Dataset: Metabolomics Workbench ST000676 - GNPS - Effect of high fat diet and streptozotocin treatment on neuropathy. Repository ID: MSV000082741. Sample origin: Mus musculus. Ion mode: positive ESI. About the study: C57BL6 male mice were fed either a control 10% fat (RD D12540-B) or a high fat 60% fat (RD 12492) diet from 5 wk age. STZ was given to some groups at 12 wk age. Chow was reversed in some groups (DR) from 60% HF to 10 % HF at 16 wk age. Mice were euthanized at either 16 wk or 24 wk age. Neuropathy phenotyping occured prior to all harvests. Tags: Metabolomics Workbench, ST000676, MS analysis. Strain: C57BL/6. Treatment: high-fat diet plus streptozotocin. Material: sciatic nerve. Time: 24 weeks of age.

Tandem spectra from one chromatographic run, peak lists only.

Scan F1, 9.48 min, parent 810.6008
# strong [over 25%]
792.6679 / 810.5994
# medium [5 to 25%]
627.5301 / 630.6153 / 751.5303
# weak [up to 5%]
184.0726 / 264.2661 / 551.4938 / 579.5270 / 648.6301

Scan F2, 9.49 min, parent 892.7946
# strong [over 25%]
575.5007 / 577.5180 / 601.5154 / 603.5322 / 857.7576 / 875.7589 / 892.7864
# medium [5 to 25%]
573.4877 / 619.5247 / 833.6013

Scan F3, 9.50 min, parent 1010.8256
# strong [over 25%]
992.8452 / 1010.8383
# medium [5 to 25%]
574.5518 / 592.5646
# weak [up to 5%]
264.2677 / 313.2737 / 549.4921 / 602.5836 / 620.5922

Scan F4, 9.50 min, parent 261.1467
# strong [over 25%]
98.9752 / 99.9786 / 140.0011 / 140.9797 / 141.0011 / 142.0324 / 201.0576 / 201.0779
# medium [5 to 25%]
160.0396

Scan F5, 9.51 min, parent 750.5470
# strong [over 25%]
750.5496
# medium [5 to 25%]
549.4880 / 577.5187 / 707.4973
# weak [up to 5%]
88.1129 / 451.3822 / 477.3942 / 479.4116 / 563.5057 / 631.5635

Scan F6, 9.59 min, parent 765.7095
# strong [over 25%]
467.4098 / 468.4127 / 491.4086 / 492.4126 / 575.5037 / 576.5061
# medium [5 to 25%]
466.3965 / 494.4288 / 520.4429 / 548.4750

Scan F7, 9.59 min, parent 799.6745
# strong [over 25%]
799.6683
# medium [5 to 25%]
184.0761 / 392.2901 / 619.6038 / 781.6728
# weak [up to 5%]
381.3914 / 392.2765 / 576.4962 / 684.6160 / 740.4637

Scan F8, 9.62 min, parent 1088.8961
# strong [over 25%]
1070.8943 / 1088.8954
# medium [5 to 25%]
626.5800 / 644.5950
# weak [up to 5%]
628.6013 / 640.6175 / 646.6124

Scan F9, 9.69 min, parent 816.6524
# strong [over 25%]
517.4243 / 519.4386 / 545.4554 / 573.4863 / 599.5020 / 601.5175 / 799.6799
# medium [5 to 25%]
521.4559 / 547.4721 / 571.4716

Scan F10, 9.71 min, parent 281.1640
# strong [over 25%]
149.0231 / 150.0261 / 151.0280 / 281.1646
# medium [5 to 25%]
206.0879 / 207.0915
# weak [up to 5%]
121.0286 / 122.0318 / 123.0335 / 205.0850

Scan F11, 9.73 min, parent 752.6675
# strong [over 25%]
752.6743
# medium [5 to 25%]
361.2728 / 453.3907 / 479.4102 / 537.4843 / 577.5137 / 709.5200
# weak [up to 5%]
389.3055 / 507.4387 / 605.5533

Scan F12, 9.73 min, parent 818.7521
# strong [over 25%]
519.4338 / 520.4419 / 521.4470 / 547.4637 / 573.4791 / 575.4938 / 601.5090 / 602.5203 / 603.5247 / 801.6840
